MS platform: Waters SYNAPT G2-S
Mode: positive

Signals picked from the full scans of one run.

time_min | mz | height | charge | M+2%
1.66 | 206.934 | 2.0e2 | - | -
1.66 | 150.957 | 1.8e2 | - | -
1.66 | 128.020 | 1.4e2 | - | -
1.69 | 154.992 | 5.0e2 | - | -
1.69 | 185.928 | 4.5e2 | - | -
1.69 | 318.791 | 3.3e2 | - | -
1.69 | 408.788 | 3.1e2 | - | -
1.69 | 223.906 | 2.4e2 | - | -
1.69 | 106.942 | 2.4e2 | - | -
1.69 | 246.935 | 2.3e2 | - | -
1.69 | 185.895 | 2.1e2 | - | -
1.69 | 187.916 | 1.6e2 | - | -
1.74 | 293.850 | 4.5e2 | - | -
1.74 | 214.926 | 2.7e2 | - | -
1.74 | 318.052 | 1.9e2 | - | -
1.74 | 172.152 | 1.7e2 | - | -
1.77 | 116.965 | 4.1e2 | - | -
1.77 | 247.866 | 3.3e2 | - | -
1.77 | 132.968 | 3.2e2 | - | -
1.77 | 188.925 | 3.1e2 | - | -
1.77 | 132.959 | 2.8e2 | - | -
1.77 | 260.888 | 2.5e2 | - | -
1.77 | 211.913 | 2.2e2 | - | -
1.77 | 285.873 | 2.2e2 | - | -
1.81 | 259.893 | 8.1e2 | - | -
1.81 | 249.939 | 3.6e2 | - | -
1.81 | 257.967 | 3.2e2 | - | -
1.81 | 168.924 | 2.7e2 | - | -
1.81 | 239.888 | 2.6e2 | - | -
1.81 | 249.909 | 2.4e2 | - | -
1.81 | 229.860 | 2.1e2 | - | -
1.81 | 382.838 | 1.7e2 | - | -
1.81 | 295.869 | 1.7e2 | - | -
1.81 | 112.053 | 1.7e2 | - | -
1.84 | 259.889 | 6.8e2 | - | -
1.84 | 236.833 | 2.9e2 | - | -
1.84 | 243.879 | 2.5e2 | - | -
1.84 | 280.870 | 2.4e2 | - | -
1.84 | 172.862 | 2.2e2 | - | -
1.84 | 391.282 | 2.1e2 | - | -
1.84 | 266.908 | 1.8e2 | - | -
1.84 | 224.958 | 1.7e2 | - | -
1.84 | 186.185 | 1.4e2 | - | -
1.88 | 174.972 | 5.0e2 | - | -
1.88 | 183.923 | 3.7e2 | - | -
1.88 | 236.877 | 3.3e2 | - | -
1.88 | 275.894 | 2.6e2 | - | -
1.88 | 189.962 | 1.9e2 | - | -
1.88 | 214.918 | 1.7e2 | - | -
1.88 | 201.978 | 1.4e2 | - | -
1.91 | 118.943 | 1.9e2 | - | -
1.95 | 259.851 | 3.3e2 | - | -
1.95 | 121.972 | 2.6e2 | - | -
1.95 | 186.962 | 2.4e2 | - | -
1.95 | 256.262 | 2.1e2 | - | -
1.95 | 293.106 | 1.3e2 | - | -
1.98 | 205.930 | 2.8e2 | - | -
1.98 | 217.958 | 2.5e2 | - | -
1.98 | 251.912 | 2.2e2 | - | -
2.01 | 142.961 | 4.4e2 | - | -
2.01 | 176.973 | 4.1e2 | - | -
2.01 | 234.947 | 3.3e2 | - | -
2.01 | 265.903 | 3.2e2 | - | -
2.01 | 258.150 | 2.3e2 | - | -
2.01 | 201.886 | 2.0e2 | - | -
2.01 | 219.950 | 2.0e2 | - | -
2.01 | 392.818 | 1.6e2 | - | -
2.01 | 278.900 | 1.6e2 | - | -
2.01 | 225.912 | 1.4e2 | - | -
2.01 | 150.981 | 1.3e2 | - | -
2.06 | 317.048 | 8.2e2 | - | -
2.06 | 248.903 | 3.8e2 | - | -
2.06 | 298.879 | 3.0e2 | - | -
2.06 | 252.943 | 2.8e2 | - | -
2.06 | 277.859 | 2.7e2 | - | -
2.06 | 132.102 | 2.3e2 | - | -
2.06 | 239.906 | 2.3e2 | - | -
2.06 | 199.990 | 2.1e2 | - | -
2.06 | 96.972 | 2.0e2 | - | -
2.06 | 286.889 | 1.9e2 | - | -
2.09 | 284.893 | 4.1e2 | - | -
2.09 | 143.039 | 3.8e2 | - | -
2.09 | 313.845 | 3.4e2 | - | -
2.09 | 210.948 | 2.9e2 | - | -
2.09 | 210.935 | 2.9e2 | - | -
2.09 | 267.952 | 2.8e2 | - | -
2.09 | 223.909 | 2.5e2 | - | -
2.09 | 226.923 | 2.4e2 | - | -
2.09 | 195.969 | 1.8e2 | - | -
2.13 | 363.791 | 3.4e2 | - | -
2.13 | 194.930 | 2.0e2 | - | -
2.13 | 141.935 | 1.9e2 | - | -
2.13 | 351.836 | 1.9e2 | - | -
2.13 | 262.858 | 1.3e2 | - | -
2.16 | 272.879 | 3.6e2 | - | -
2.16 | 178.990 | 3.1e2 | - | -
2.16 | 260.886 | 3.1e2 | - | -
2.16 | 98.985 | 2.9e2 | - | -
2.16 | 280.871 | 2.0e2 | - | -
2.16 | 325.871 | 1.5e2 | - | -
2.20 | 226.877 | 2.8e2 | - | -
2.20 | 254.869 | 2.7e2 | - | -
2.20 | 259.854 | 2.6e2 | - | -
2.20 | 247.865 | 2.4e2 | - | -
2.20 | 188.925 | 2.3e2 | - | -
2.20 | 141.971 | 2.0e2 | - | -
2.20 | 331.881 | 2.0e2 | - | -
2.23 | 391.280 | 3.4e2 | - | -
2.23 | 248.864 | 2.8e2 | - | -
2.23 | 218.929 | 2.8e2 | - | -
2.23 | 254.889 | 2.6e2 | - | -
2.23 | 172.152 | 2.4e2 | - | -
2.23 | 118.942 | 2.2e2 | - | -
2.23 | 285.873 | 1.9e2 | - | -
2.27 | 164.128 | 4.2e2 | - | -
2.27 | 193.906 | 3.3e2 | - | -
2.27 | 186.924 | 3.2e2 | - | -
2.27 | 183.095 | 3.2e2 | - | -
2.27 | 211.930 | 2.9e2 | - | -
2.27 | 132.004 | 2.6e2 | - | -
2.27 | 143.961 | 2.3e2 | - | -
2.30 | 258.887 | 1.2e3 | - | -
2.30 | 317.045 | 4.4e2 | - | -
2.30 | 207.945 | 3.7e2 | - | -
2.30 | 177.957 | 3.4e2 | - | -
2.30 | 256.855 | 2.7e2 | - | -
2.30 | 196.919 | 2.7e2 | - | -
2.30 | 229.928 | 2.4e2 | - | -
2.30 | 169.990 | 1.5e2 | - | -
2.30 | 184.886 | 1.3e2 | - | -
2.33 | 140.984 | 2.8e2 | - | -
2.33 | 186.964 | 2.4e2 | - | -
2.33 | 172.862 | 2.0e2 | - | -
2.33 | 176.931 | 1.4e2 | - | -
2.37 | 178.130 | 3.3e2 | - | -
2.37 | 293.844 | 3.0e2 | - | -
2.37 | 194.933 | 2.7e2 | - | -
2.37 | 261.891 | 2.3e2 | - | -
2.37 | 244.885 | 2.2e2 | - | -
2.37 | 257.964 | 2.2e2 | - | -
2.37 | 148.960 | 1.8e2 | - | -
2.37 | 106.992 | 1.8e2 | - | -
2.37 | 96.995 | 1.7e2 | - | -
2.37 | 102.948 | 1.5e2 | - | -
2.41 | 119.089 | 4.6e2 | - | -
2.41 | 160.917 | 4.4e2 | - | -
2.41 | 203.903 | 3.6e2 | - | -
2.41 | 244.867 | 3.1e2 | - | -
2.41 | 190.963 | 3.1e2 | - | -
2.41 | 352.191 | 2.1e2 | - | -
2.41 | 281.895 | 2.0e2 | - | -
2.41 | 380.222 | 1.8e2 | - | -
2.41 | 331.830 | 1.8e2 | - | -
2.45 | 219.936 | 5.5e2 | - | -
2.45 | 242.887 | 4.1e2 | - | -
2.45 | 228.230 | 3.6e2 | - | -
2.45 | 257.968 | 3.2e2 | - | -
2.45 | 293.108 | 3.0e2 | - | -
2.45 | 212.964 | 2.7e2 | - | -
2.45 | 239.886 | 2.7e2 | - | -
2.45 | 334.831 | 2.3e2 | - | -
2.45 | 295.896 | 2.2e2 | - | -
2.45 | 274.902 | 2.2e2 | - | -
2.45 | 150.958 | 1.9e2 | - | -
2.45 | 236.834 | 1.8e2 | - | -
2.48 | 267.899 | 4.7e2 | - | -
2.48 | 150.014 | 3.2e2 | - | -
2.48 | 190.953 | 2.7e2 | - | -
2.48 | 304.888 | 2.4e2 | - | -
2.48 | 250.124 | 2.0e2 | - | -
2.48 | 70.958 | 1.4e2 | - | -
2.52 | 206.916 | 6.7e2 | - | -
2.52 | 121.969 | 3.1e2 | - | -
2.52 | 266.911 | 2.5e2 | - | -
2.52 | 235.169 | 1.7e2 | - | -
2.55 | 213.968 | 2.0e2 | - | -
2.55 | 305.857 | 1.7e2 | - | -
2.55 | 355.069 | 1.4e2 | - | -
2.59 | 191.940 | 1.4e3 | - | -
2.59 | 126.971 | 4.5e2 | - | -
2.59 | 250.116 | 3.5e2 | - | -
2.59 | 295.838 | 2.5e2 | - | -
2.59 | 195.120 | 1.8e2 | - | -
2.62 | 334.870 | 3.8e2 | - | -
2.62 | 141.071 | 3.2e2 | - | -
2.62 | 172.942 | 2.9e2 | - | -
2.62 | 193.132 | 2.4e2 | - | -
2.62 | 226.921 | 2.3e2 | - | -
2.62 | 185.114 | 2.1e2 | - | -
2.62 | 190.873 | 1.5e2 | - | -
2.62 | 115.979 | 1.5e2 | - | -
2.65 | 199.996 | 5.6e2 | - | -
2.65 | 140.993 | 3.1e2 | - | -
2.65 | 195.932 | 2.4e2 | - | -
2.65 | 170.962 | 2.3e2 | - | -
2.65 | 188.001 | 2.1e2 | - | -
2.65 | 159.946 | 1.9e2 | - | -
2.65 | 285.873 | 1.9e2 | - | -
2.65 | 220.866 | 1.8e2 | - | -
2.65 | 319.859 | 1.6e2 | - | -
2.65 | 257.877 | 1.6e2 | - | -
2.65 | 152.953 | 1.5e2 | - | -
2.69 | 132.977 | 6.8e2 | - | -
2.69 | 120.011 | 4.3e2 | - | -
2.69 | 293.848 | 3.9e2 | - | -
2.69 | 303.886 | 3.4e2 | - | -
2.69 | 256.897 | 2.6e2 | - | -
2.69 | 299.907 | 2.4e2 | - | -
2.73 | 413.263 | 5.7e2 | - | -
2.73 | 209.944 | 4.4e2 | - | -
2.73 | 311.855 | 3.2e2 | - | -
2.73 | 284.895 | 2.4e2 | - | -
2.73 | 124.955 | 2.4e2 | - | -
2.73 | 282.222 | 2.1e2 | - | -
2.73 | 205.931 | 2.0e2 | - | -
2.73 | 317.209 | 1.9e2 | - | -
2.77 | 192.938 | 2.7e2 | - | -
2.77 | 260.890 | 2.2e2 | - | -
2.77 | 211.917 | 1.9e2 | - | -
2.77 | 293.855 | 1.9e2 | - | -
2.77 | 121.040 | 1.5e2 | - | -
2.80 | 429.239 | 5.3e2 | - | -
2.80 | 199.178 | 3.1e2 | - | -
2.80 | 189.936 | 3.1e2 | - | -
2.80 | 201.863 | 2.3e2 | - | -
2.80 | 78.997 | 2.3e2 | - | -
2.80 | 266.907 | 1.9e2 | - | -
2.80 | 183.927 | 1.9e2 | - | -
2.80 | 365.104 | 1.5e2 | - | -
2.80 | 172.976 | 1.3e2 | - | -
2.84 | 249.939 | 3.4e2 | - | -
2.84 | 256.852 | 2.9e2 | - | -
2.84 | 254.867 | 2.3e2 | - | -
2.84 | 226.924 | 1.9e2 | - | -
2.84 | 268.907 | 1.9e2 | - | -
2.84 | 318.790 | 1.7e2 | - | -
2.84 | 199.000 | 1.7e2 | - | -
2.84 | 264.902 | 1.3e2 | - | -
2.87 | 175.920 | 3.6e2 | - | -
2.87 | 196.921 | 2.0e2 | - | -
2.87 | 232.943 | 1.8e2 | - | -
2.91 | 224.127 | 3.7e2 | - | -
2.91 | 277.903 | 2.7e2 | - | -
2.91 | 309.203 | 2.6e2 | - | -
2.91 | 242.884 | 2.5e2 | - | -
2.91 | 430.243 | 2.0e2 | - | -
2.91 | 313.849 | 2.0e2 | - | -
2.91 | 363.792 | 1.8e2 | - | -
2.91 | 246.935 | 1.3e2 | - | -
2.94 | 211.940 | 1.5e3 | - | -
2.94 | 311.858 | 2.7e2 | - | -
2.94 | 168.923 | 1.8e2 | - | -
2.94 | 176.013 | 1.5e2 | - | -
2.97 | 234.947 | 3.4e2 | - | -
2.97 | 187.921 | 2.9e2 | - | -
2.97 | 194.945 | 1.9e2 | - | -
2.97 | 167.951 | 1.7e2 | - | -
2.97 | 280.873 | 1.4e2 | - | -
3.01 | 203.936 | 2.9e2 | - | -
3.01 | 211.916 | 2.3e2 | - | -
3.01 | 247.864 | 1.9e2 | - | -
3.01 | 140.995 | 1.5e2 | - | -
3.01 | 201.974 | 1.5e2 | - | -
3.01 | 158.154 | 1.5e2 | - | -
3.01 | 299.914 | 1.3e2 | - | -
3.04 | 138.964 | 5.3e2 | - | -
3.04 | 219.173 | 4.7e2 | - | -
3.04 | 193.919 | 4.1e2 | - | -
3.04 | 295.897 | 2.1e2 | - | -
3.04 | 336.872 | 2.0e2 | - | -
3.04 | 305.852 | 1.9e2 | - | -
3.09 | 277.859 | 3.0e2 | - | -
3.09 | 249.910 | 2.7e2 | - | -
3.09 | 318.051 | 2.3e2 | - | -
3.09 | 256.855 | 2.1e2 | - | -
3.09 | 141.970 | 1.6e2 | - | -
3.12 | 194.952 | 4.1e2 | - | -
3.12 | 296.843 | 2.9e2 | - | -
3.12 | 132.102 | 2.4e2 | - | -
3.12 | 176.982 | 2.1e2 | - | -
3.12 | 203.903 | 1.8e2 | - | -
3.12 | 234.912 | 1.8e2 | - | -
3.12 | 145.930 | 1.7e2 | - | -
3.16 | 267.903 | 3.9e2 | - | -
3.16 | 156.980 | 3.4e2 | - | -
3.16 | 303.884 | 3.3e2 | - | -
3.16 | 172.942 | 2.4e2 | - | -
3.16 | 252.946 | 2.1e2 | - | -
3.16 | 219.899 | 2.1e2 | - | -
3.16 | 328.860 | 2.0e2 | - | -
3.19 | 136.931 | 5.0e2 | - | -
3.19 | 281.099 | 4.9e2 | - | -
3.19 | 166.959 | 4.6e2 | - | -
3.19 | 183.094 | 3.8e2 | - | -
3.19 | 226.874 | 3.5e2 | - | -
3.19 | 199.991 | 3.1e2 | - | -
3.19 | 244.868 | 3.0e2 | - | -
3.19 | 138.972 | 2.6e2 | - | -
3.19 | 265.901 | 2.6e2 | - | -
3.19 | 272.876 | 2.6e2 | - | -
3.19 | 132.959 | 2.1e2 | - | -
3.19 | 183.913 | 1.5e2 | - | -
3.19 | 211.928 | 1.4e2 | - | -
3.19 | 235.168 | 1.4e2 | - | -
3.19 | 286.888 | 1.4e2 | - | -
3.23 | 228.230 | 4.7e2 | - | -
3.23 | 222.112 | 3.8e2 | - | -
3.23 | 275.885 | 2.8e2 | - | -
3.23 | 260.887 | 2.4e2 | - | -
3.23 | 429.245 | 2.3e2 | - | -
3.23 | 121.966 | 2.1e2 | - | -
3.23 | 295.837 | 2.1e2 | - | -
3.23 | 223.907 | 1.7e2 | - | -
3.23 | 199.926 | 1.7e2 | - | -
3.26 | 130.159 | 5.7e2 | - | -
3.26 | 195.958 | 3.9e2 | - | -
3.26 | 257.854 | 2.9e2 | - | -
3.26 | 186.008 | 2.9e2 | - | -
3.26 | 267.952 | 2.5e2 | - | -
3.26 | 305.898 | 1.9e2 | - | -
3.26 | 141.935 | 1.9e2 | - | -
3.26 | 96.995 | 1.8e2 | - | -
3.26 | 213.969 | 1.7e2 | - | -
3.30 | 142.966 | 3.9e2 | - | -
3.30 | 154.932 | 2.4e2 | - | -
3.30 | 254.869 | 2.3e2 | - | -
3.30 | 170.963 | 2.2e2 | - | -
3.33 | 277.863 | 3.3e2 | - | -
3.33 | 284.892 | 3.2e2 | - | -
3.33 | 282.882 | 3.2e2 | - | -
3.33 | 140.982 | 2.7e2 | - | -
3.33 | 227.962 | 2.4e2 | - | -
3.33 | 210.112 | 1.8e2 | - | -
3.33 | 313.849 | 1.8e2 | - | -
3.36 | 97.008 | 7.1e2 | - | -
3.36 | 154.941 | 3.9e2 | - | -
3.36 | 277.898 | 2.5e2 | - | -
3.36 | 78.997 | 2.4e2 | - | -
3.41 | 140.961 | 3.2e2 | - | -
3.41 | 200.201 | 2.9e2 | - | -
3.41 | 205.930 | 2.9e2 | - | -
3.41 | 158.972 | 2.7e2 | - | -
3.41 | 125.108 | 2.6e2 | - | -
3.41 | 140.992 | 2.5e2 | - | -
3.41 | 172.153 | 2.2e2 | - | -
3.41 | 291.866 | 1.8e2 | - | -
3.41 | 274.882 | 1.8e2 | - | -
3.41 | 168.925 | 1.1e2 | - | -
3.44 | 217.858 | 3.0e2 | - | -
3.44 | 293.844 | 2.9e2 | - | -
3.44 | 244.865 | 2.5e2 | - | -
3.44 | 226.892 | 2.1e2 | - | -
3.44 | 123.966 | 2.0e2 | - | -
3.44 | 239.889 | 1.9e2 | - | -
3.44 | 233.068 | 1.1e2 | - | -
3.48 | 334.876 | 2.9e2 | - | -
3.48 | 189.937 | 1.9e2 | - | -
3.48 | 173.001 | 1.8e2 | - | -
3.48 | 386.839 | 1.7e2 | - | -
3.48 | 102.969 | 1.6e2 | - | -
3.51 | 172.976 | 2.4e2 | - | -
3.55 | 218.868 | 4.9e2 | - | -
3.55 | 186.924 | 3.9e2 | - | -
3.55 | 195.120 | 3.3e2 | - | -
3.55 | 352.194 | 2.8e2 | - | -
3.55 | 165.983 | 2.7e2 | - | -
3.55 | 290.889 | 2.5e2 | - | -
3.55 | 135.945 | 2.3e2 | - | -
3.55 | 150.957 | 2.2e2 | - | -
3.55 | 242.885 | 2.1e2 | - | -
3.55 | 171.978 | 1.9e2 | - | -
3.55 | 302.899 | 1.7e2 | - | -
3.58 | 413.268 | 5.8e2 | - | -
3.58 | 193.906 | 2.1e2 | - | -
3.58 | 273.894 | 1.6e2 | - | -
3.62 | 231.895 | 3.6e2 | - | -
3.62 | 177.957 | 3.3e2 | - | -
3.62 | 329.863 | 2.7e2 | - | -
3.62 | 252.942 | 2.4e2 | - | -
3.62 | 208.913 | 2.1e2 | - | -
3.62 | 256.889 | 1.9e2 | - | -
3.65 | 209.944 | 3.0e2 | - | -
3.65 | 293.852 | 2.8e2 | - | -
3.65 | 190.962 | 2.6e2 | - | -
3.65 | 189.962 | 2.5e2 | - | -
3.65 | 243.879 | 2.5e2 | - | -
3.65 | 299.908 | 2.5e2 | - | -
3.65 | 234.935 | 2.4e2 | - | -
3.65 | 193.133 | 2.4e2 | - | -
3.65 | 309.204 | 2.3e2 | - | -
3.65 | 281.895 | 2.1e2 | - | -
3.65 | 70.958 | 2.1e2 | - | -
3.65 | 114.948 | 1.9e2 | - | -
3.65 | 192.981 | 1.5e2 | - | -
3.65 | 184.957 | 1.4e2 | - | -
3.68 | 275.893 | 4.6e2 | - | -
3.68 | 229.139 | 4.0e2 | - | -
3.68 | 183.925 | 3.4e2 | - | -
3.68 | 272.880 | 2.5e2 | - | -
3.68 | 256.852 | 2.5e2 | - | -
